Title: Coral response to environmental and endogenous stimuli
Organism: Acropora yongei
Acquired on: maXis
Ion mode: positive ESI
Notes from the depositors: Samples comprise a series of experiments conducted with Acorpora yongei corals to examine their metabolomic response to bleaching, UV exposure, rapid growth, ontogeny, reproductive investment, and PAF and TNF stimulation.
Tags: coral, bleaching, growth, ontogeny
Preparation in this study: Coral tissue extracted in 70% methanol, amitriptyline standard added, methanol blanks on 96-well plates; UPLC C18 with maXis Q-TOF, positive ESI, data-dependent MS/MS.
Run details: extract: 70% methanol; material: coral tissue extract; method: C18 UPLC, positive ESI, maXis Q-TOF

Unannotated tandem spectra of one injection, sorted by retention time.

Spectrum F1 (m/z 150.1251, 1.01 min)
<pre>
87.120 Th, 1209
105.029 Th, 1232
107.073 Th, 1209
115.055 Th, 1279
119.069 Th, 930
120.079 Th, 4279
129.993 Th, 1023
134.098 Th, 3464
134.944 Th, 1326
135.105 Th, 9999
136.109 Th, 953
137.091 Th, 372
150.127 Th, 2302
</pre>

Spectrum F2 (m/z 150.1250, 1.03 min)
<pre>
92.051 Th, 978
104.012 Th, 1033
108.075 Th, 1070
116.933 Th, 1107
119.073 Th, 1181
120.078 Th, 2362
120.937 Th, 775
122.096 Th, 1255
130.033 Th, 1291
134.096 Th, 4243
135.103 Th, 9999
136.108 Th, 3008
137.080 Th, 609
150.127 Th, 1974
</pre>

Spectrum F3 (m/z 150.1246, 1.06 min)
<pre>
91.059 Th, 1340
100.973 Th, 1100
105.074 Th, 997
107.074 Th, 1185
116.935 Th, 1185
118.059 Th, 980
120.080 Th, 1907
134.096 Th, 4587
134.937 Th, 790
135.032 Th, 1100
135.104 Th, 9999
136.104 Th, 1889
148.109 Th, 1666
150.124 Th, 1014
</pre>

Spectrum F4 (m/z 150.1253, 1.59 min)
<pre>
105.053 Th, 847
108.080 Th, 1124
109.065 Th, 1013
116.931 Th, 1786
118.063 Th, 626
119.080 Th, 865
120.079 Th, 1804
121.033 Th, 884
122.027 Th, 497
133.088 Th, 976
134.097 Th, 4235
135.104 Th, 9999
136.107 Th, 2780
150.127 Th, 1824
</pre>

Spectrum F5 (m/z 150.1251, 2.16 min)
<pre>
90.975 Th, 1518
91.055 Th, 1623
104.054 Th, 1335
116.937 Th, 1492
120.082 Th, 3376
122.104 Th, 1675
123.983 Th, 1623
132.936 Th, 890
134.095 Th, 7172
134.935 Th, 1388
135.102 Th, 9999
136.103 Th, 1256
150.126 Th, 2959
</pre>

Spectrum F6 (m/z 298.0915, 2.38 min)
<pre>
122.060 Th, 1651
129.069 Th, 1418
132.929 Th, 1326
136.062 Th, 9999
137.064 Th, 2070
147.012 Th, 953
167.907 Th, 1209
192.976 Th, 1418
201.915 Th, 1557
206.934 Th, 1372
229.966 Th, 1302
231.947 Th, 1047
259.053 Th, 1349
268.921 Th, 1256
</pre>

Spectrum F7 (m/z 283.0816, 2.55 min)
<pre>
118.908 Th, 1017
119.032 Th, 1229
135.116 Th, 1344
136.061 Th, 9999
137.061 Th, 1152
204.956 Th, 1459
213.876 Th, 1036
220.886 Th, 1132
221.961 Th, 1036
244.920 Th, 1209
252.944 Th, 1094
260.911 Th, 1209
263.901 Th, 1075
265.152 Th, 1094
</pre>

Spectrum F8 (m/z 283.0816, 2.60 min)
<pre>
119.035 Th, 1280
136.062 Th, 9999
136.928 Th, 878
137.059 Th, 863
167.168 Th, 834
182.930 Th, 950
185.923 Th, 1382
203.019 Th, 849
212.891 Th, 806
219.926 Th, 762
223.012 Th, 748
226.895 Th, 762
246.183 Th, 806
280.946 Th, 950
</pre>

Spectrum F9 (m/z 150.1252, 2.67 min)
<pre>
91.050 Th, 971
94.071 Th, 701
102.137 Th, 414
106.058 Th, 510
107.070 Th, 1481
119.074 Th, 876
120.079 Th, 6352
121.083 Th, 1847
122.091 Th, 669
134.096 Th, 6689
135.104 Th, 9999
136.105 Th, 860
138.086 Th, 1003
150.127 Th, 2627
</pre>

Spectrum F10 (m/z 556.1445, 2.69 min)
<pre>
136.061 Th, 9999
173.005 Th, 1044
186.074 Th, 1010
187.078 Th, 1027
210.159 Th, 993
216.083 Th, 1078
225.097 Th, 1010
271.017 Th, 1387
298.139 Th, 1096
329.156 Th, 1078
465.173 Th, 976
469.013 Th, 1010
478.256 Th, 959
518.763 Th, 1061
</pre>

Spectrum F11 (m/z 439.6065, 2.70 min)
<pre>
119.041 Th, 1420
136.063 Th, 9999
137.064 Th, 1893
148.056 Th, 2077
160.076 Th, 1461
161.066 Th, 1708
183.073 Th, 1338
216.087 Th, 3518
329.900 Th, 1378
330.919 Th, 1317
332.064 Th, 2304
393.809 Th, 1235
410.071 Th, 1317
412.064 Th, 1378
</pre>

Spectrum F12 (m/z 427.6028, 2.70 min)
<pre>
112.053 Th, 3364
113.052 Th, 1368
129.100 Th, 1694
136.061 Th, 9999
137.064 Th, 1484
158.041 Th, 1415
164.922 Th, 1484
192.078 Th, 1438
216.089 Th, 2251
233.082 Th, 1368
284.992 Th, 1600
290.051 Th, 1671
332.071 Th, 2737
385.145 Th, 1345
</pre>

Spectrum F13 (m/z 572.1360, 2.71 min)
<pre>
107.039 Th, 1813
112.051 Th, 1493
152.057 Th, 9999
155.117 Th, 1387
199.139 Th, 1600
207.079 Th, 1733
216.089 Th, 1627
225.079 Th, 1787
332.944 Th, 1733
334.045 Th, 1600
342.684 Th, 1760
421.473 Th, 1653
470.886 Th, 1999
518.767 Th, 1573
</pre>

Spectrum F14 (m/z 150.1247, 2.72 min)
<pre>
90.902 Th, 390
91.051 Th, 569
94.065 Th, 348
107.074 Th, 474
117.060 Th, 453
120.080 Th, 2044
122.095 Th, 1644
133.085 Th, 674
134.096 Th, 5175
135.103 Th, 9999
136.106 Th, 1022
138.095 Th, 464
141.929 Th, 358
145.921 Th, 379
</pre>

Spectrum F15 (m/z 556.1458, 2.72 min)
<pre>
136.062 Th, 9999
212.018 Th, 856
219.036 Th, 945
226.123 Th, 856
284.190 Th, 1247
295.119 Th, 927
309.188 Th, 1301
344.939 Th, 856
413.086 Th, 1105
425.392 Th, 998
462.703 Th, 998
487.707 Th, 1194
497.246 Th, 927
535.305 Th, 927
</pre>

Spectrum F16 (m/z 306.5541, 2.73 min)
<pre>
101.104 Th, 7726
128.038 Th, 8483
136.062 Th, 7878
180.939 Th, 8483
188.070 Th, 9999
205.129 Th, 8031
217.096 Th, 8941
219.902 Th, 8183
238.943 Th, 9241
243.923 Th, 8636
266.005 Th, 7878
272.871 Th, 8031
290.882 Th, 7726
296.088 Th, 8331
</pre>

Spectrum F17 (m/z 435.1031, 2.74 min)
<pre>
129.102 Th, 1297
136.061 Th, 9999
147.108 Th, 1297
155.115 Th, 1197
201.130 Th, 1297
233.125 Th, 1317
274.890 Th, 1197
321.128 Th, 1158
326.162 Th, 1158
394.033 Th, 1377
396.201 Th, 1297
403.428 Th, 1218
415.123 Th, 1357
422.270 Th, 1457
</pre>

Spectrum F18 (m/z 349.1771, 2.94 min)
<pre>
120.078 Th, 7384
163.003 Th, 9999
169.129 Th, 8152
171.084 Th, 7228
176.113 Th, 7384
182.893 Th, 7228
191.957 Th, 8458
220.094 Th, 8303
222.121 Th, 7846
233.931 Th, 8920
244.145 Th, 8458
264.171 Th, 7690
304.218 Th, 9075
346.111 Th, 7846
</pre>

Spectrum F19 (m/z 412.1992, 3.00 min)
<pre>
98.984 Th, 1306
111.098 Th, 1712
120.083 Th, 1371
184.072 Th, 9999
219.080 Th, 1242
227.102 Th, 1349
237.165 Th, 1306
240.132 Th, 1391
258.150 Th, 1499
315.352 Th, 1606
321.093 Th, 1456
341.256 Th, 1306
351.198 Th, 1477
356.909 Th, 1692
</pre>

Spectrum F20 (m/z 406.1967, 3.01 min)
<pre>
104.104 Th, 4033
136.073 Th, 3547
162.077 Th, 2162
179.115 Th, 2225
212.070 Th, 2258
231.115 Th, 2193
267.113 Th, 2323
273.197 Th, 2678
314.936 Th, 2129
324.171 Th, 2225
373.159 Th, 2225
390.211 Th, 2258
392.858 Th, 2258
404.227 Th, 9999
</pre>

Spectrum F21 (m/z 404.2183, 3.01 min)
<pre>
104.108 Th, 9999
123.089 Th, 5858
132.099 Th, 7679
157.111 Th, 6868
185.128 Th, 5961
203.105 Th, 6060
211.147 Th, 5760
257.103 Th, 6464
306.168 Th, 7980
338.175 Th, 5657
344.939 Th, 5760
357.161 Th, 7272
379.111 Th, 7173
383.233 Th, 7474
</pre>

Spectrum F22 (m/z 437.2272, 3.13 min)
<pre>
93.074 Th, 9999
147.077 Th, 8748
156.051 Th, 8334
199.069 Th, 9999
200.073 Th, 9720
230.075 Th, 9027
233.928 Th, 8191
237.034 Th, 9306
265.097 Th, 9163
275.032 Th, 8884
285.951 Th, 8612
309.153 Th, 8884
338.102 Th, 8884
387.213 Th, 8470
</pre>

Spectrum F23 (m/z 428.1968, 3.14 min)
<pre>
95.058 Th, 1413
104.075 Th, 1919
107.089 Th, 1490
124.997 Th, 2651
129.030 Th, 1413
129.053 Th, 1540
143.069 Th, 1616
184.074 Th, 9999
223.110 Th, 1465
226.117 Th, 1566
314.904 Th, 1642
331.366 Th, 1515
386.196 Th, 2247
387.151 Th, 1490
</pre>

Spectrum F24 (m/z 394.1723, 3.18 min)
<pre>
110.069 Th, 1905
127.033 Th, 9999
128.039 Th, 1948
129.103 Th, 1477
134.074 Th, 1542
141.050 Th, 2398
182.955 Th, 1520
189.007 Th, 1670
202.062 Th, 1564
206.148 Th, 1692
236.054 Th, 1520
278.944 Th, 1564
332.145 Th, 1477
349.999 Th, 1456
</pre>

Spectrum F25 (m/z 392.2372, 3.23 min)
<pre>
112.090 Th, 7066
254.160 Th, 6333
282.204 Th, 5688
284.197 Th, 5688
286.196 Th, 5783
298.187 Th, 5872
304.190 Th, 5872
318.669 Th, 5783
326.687 Th, 5872
331.906 Th, 5872
335.209 Th, 9999
371.228 Th, 9999
375.172 Th, 7249
383.054 Th, 5688
</pre>

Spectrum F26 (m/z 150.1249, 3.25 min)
<pre>
91.054 Th, 1061
94.063 Th, 746
104.050 Th, 1161
105.060 Th, 945
107.069 Th, 812
108.084 Th, 796
116.931 Th, 763
118.068 Th, 763
120.079 Th, 2588
134.096 Th, 6913
135.104 Th, 9999
136.107 Th, 1559
137.106 Th, 962
150.126 Th, 2571
</pre>

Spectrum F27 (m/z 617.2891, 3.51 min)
<pre>
159.088 Th, 8014
192.065 Th, 4730
204.104 Th, 4730
262.137 Th, 4730
306.151 Th, 4958
486.728 Th, 5951
486.739 Th, 9006
507.769 Th, 9999
535.269 Th, 5800
550.814 Th, 5265
555.851 Th, 4730
558.279 Th, 5420
581.059 Th, 5494
608.773 Th, 4807
</pre>

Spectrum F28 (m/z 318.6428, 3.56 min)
<pre>
107.089 Th, 1948
120.081 Th, 9999
131.954 Th, 1518
154.988 Th, 1863
156.072 Th, 4384
162.921 Th, 1776
167.065 Th, 1805
175.081 Th, 1576
202.068 Th, 1948
210.115 Th, 1661
210.990 Th, 1633
211.092 Th, 1891
233.106 Th, 1548
256.895 Th, 1920
</pre>

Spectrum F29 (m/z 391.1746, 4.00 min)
<pre>
104.105 Th, 2101
128.035 Th, 1881
144.068 Th, 1755
146.067 Th, 2069
149.018 Th, 2663
162.130 Th, 2007
177.091 Th, 2101
184.075 Th, 9999
233.122 Th, 1817
252.142 Th, 1975
279.130 Th, 2289
288.054 Th, 1881
357.188 Th, 1787
389.197 Th, 2727
</pre>

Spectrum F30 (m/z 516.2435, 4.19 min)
<pre>
129.071 Th, 7467
157.059 Th, 7088
163.127 Th, 8733
177.025 Th, 7467
204.073 Th, 7088
221.147 Th, 6959
232.934 Th, 7975
277.149 Th, 9999
291.120 Th, 7338
314.982 Th, 7088
369.202 Th, 7717
409.237 Th, 7338
437.237 Th, 6959
474.243 Th, 7467
</pre>
